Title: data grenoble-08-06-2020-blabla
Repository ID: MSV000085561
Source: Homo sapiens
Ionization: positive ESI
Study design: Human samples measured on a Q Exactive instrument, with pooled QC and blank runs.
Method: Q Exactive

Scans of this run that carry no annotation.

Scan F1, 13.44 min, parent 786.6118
60.0825 8
71.0747 4
86.0983 37
98.9861 3
104.1089 2
125.0018 24
184.0761 100
786.6099 58

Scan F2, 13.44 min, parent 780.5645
60.0825 8
71.0747 5
86.0983 43
98.9861 3
104.1089 2
125.0018 26
146.9838 5
184.0761 100
780.5642 72

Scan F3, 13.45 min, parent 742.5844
60.0824 8
71.0747 4
86.0983 40
98.9860 3
104.1089 2
125.0018 24
184.0760 100
601.5249 3
742.5847 66

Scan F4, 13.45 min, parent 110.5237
72.9387 2
78.0006 7
87.0059 100
88.0060 17
96.0112 16
97.0115 13
99.0158 2

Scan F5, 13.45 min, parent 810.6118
60.0825 9
71.0747 5
86.0983 40
98.9860 3
104.1089 3
125.0018 26
184.0760 100
810.6107 64

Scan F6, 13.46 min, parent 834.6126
60.0825 9
71.0747 5
86.0983 43
98.9861 4
104.1089 3
125.0018 24
184.0761 100
834.6112 64

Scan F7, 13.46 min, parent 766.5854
60.0825 10
67.0560 3
71.0747 4
86.0983 45
98.9860 4
104.1089 3
125.0018 25
184.0760 100
625.5253 5
766.5833 62

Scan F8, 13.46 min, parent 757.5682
60.0825 9
71.0747 4
86.0983 39
87.1015 3
98.9861 3
104.1089 3
125.0018 25
184.0761 100
185.0796 7
757.5701 33

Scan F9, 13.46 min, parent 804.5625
57.0715 6
67.0560 5
71.0747 6
81.0717 4
86.0983 38
91.0561 5
125.0018 10
146.9839 23
184.0760 35
804.5615 100

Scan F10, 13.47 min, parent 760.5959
60.0825 8
71.0747 4
86.0983 40
98.9860 3
104.1089 3
125.0018 24
184.0760 100
760.5942 62

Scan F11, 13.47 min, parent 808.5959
60.0825 9
71.0747 5
86.0983 42
98.9860 4
104.1088 3
125.0018 27
146.9838 2
184.0760 100
808.5936 71

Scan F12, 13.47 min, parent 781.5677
60.0824 10
71.0746 5
86.0983 47
87.1014 5
98.9861 4
125.0018 31
146.9839 5
184.0760 100
185.0795 14
781.5663 88

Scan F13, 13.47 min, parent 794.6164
60.0825 9
71.0747 4
86.0983 39
98.9860 4
104.1088 3
125.0018 25
184.0760 100
794.6157 64

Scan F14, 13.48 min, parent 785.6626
60.0825 9
71.0747 4
86.0983 41
87.1016 4
98.9861 3
104.1089 3
125.0019 28
184.0761 100
185.0796 9

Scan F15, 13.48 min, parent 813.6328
60.0825 8
71.0747 4
86.0983 39
98.9861 4
104.1090 3
125.0018 25
184.0761 100
185.0797 4

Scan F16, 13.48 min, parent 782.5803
60.0825 9
71.0747 5
86.0983 41
98.9860 3
104.1089 3
125.0018 26
184.0760 100
782.5797 65

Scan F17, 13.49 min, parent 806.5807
60.0825 8
71.0747 4
86.0983 40
98.9860 3
104.1089 3
125.0018 26
184.0760 100
806.5798 54

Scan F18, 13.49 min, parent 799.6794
60.0825 8
71.0747 5
86.0983 43
98.9861 3
104.1089 4
125.0018 27
184.0760 100
185.0796 3
799.6835 45

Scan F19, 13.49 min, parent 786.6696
60.0825 8
71.0747 4
86.0983 35
98.9860 3
104.1089 3
125.0018 22
184.0760 100

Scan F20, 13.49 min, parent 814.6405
60.0825 9
71.0747 4
86.0983 40
87.1015 4
98.9860 3
104.1089 3
125.0018 26
184.0760 100
185.0796 12

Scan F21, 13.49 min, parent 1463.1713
60.0825 9
71.0747 7
86.0983 43
98.9861 5
104.1089 4
125.0018 30
184.0761 100
185.0796 3
1463.1719 19

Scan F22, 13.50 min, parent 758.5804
60.0825 8
71.0747 4
86.0983 38
98.9860 3
104.1089 3
125.0018 24
184.0760 100
758.5793 72

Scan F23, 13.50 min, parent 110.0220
72.9389 2
78.0005 9
87.0059 100
88.0060 2
96.0112 13
110.0218 5

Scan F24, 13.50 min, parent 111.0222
78.0008 5
87.0060 23
88.0061 98
89.0039 5
96.0113 7
97.0114 100
99.0154 12
111.0221 11

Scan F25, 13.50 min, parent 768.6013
60.0824 8
71.0746 4
86.0982 38
98.9861 3
104.1088 3
125.0018 24
184.0760 100
627.5438 2
768.5978 54

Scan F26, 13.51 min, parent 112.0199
88.0061 15
89.0037 100
97.0114 10
98.0091 87
100.0133 17
107.0141 8
112.0202 11

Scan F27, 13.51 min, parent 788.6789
60.0825 9
71.0747 4
86.0983 40
87.1015 4
98.9860 4
104.1089 3
125.0018 26
184.0760 100
185.0795 9
186.0808 3

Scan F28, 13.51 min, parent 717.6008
60.0825 8
71.0747 3
86.0983 38
98.9860 2
104.1089 3
125.0018 23
184.0760 100
576.5132 3
717.6016 49

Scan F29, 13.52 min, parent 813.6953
60.0825 8
71.0747 3
86.0983 34
98.9860 3
104.1089 2
125.0018 22
184.0761 100
185.0796 4
813.7059 36

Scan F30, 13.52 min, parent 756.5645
60.0825 9
71.0747 4
86.0983 40
98.9861 3
104.1088 3
125.0018 27
184.0760 100
756.5635 68
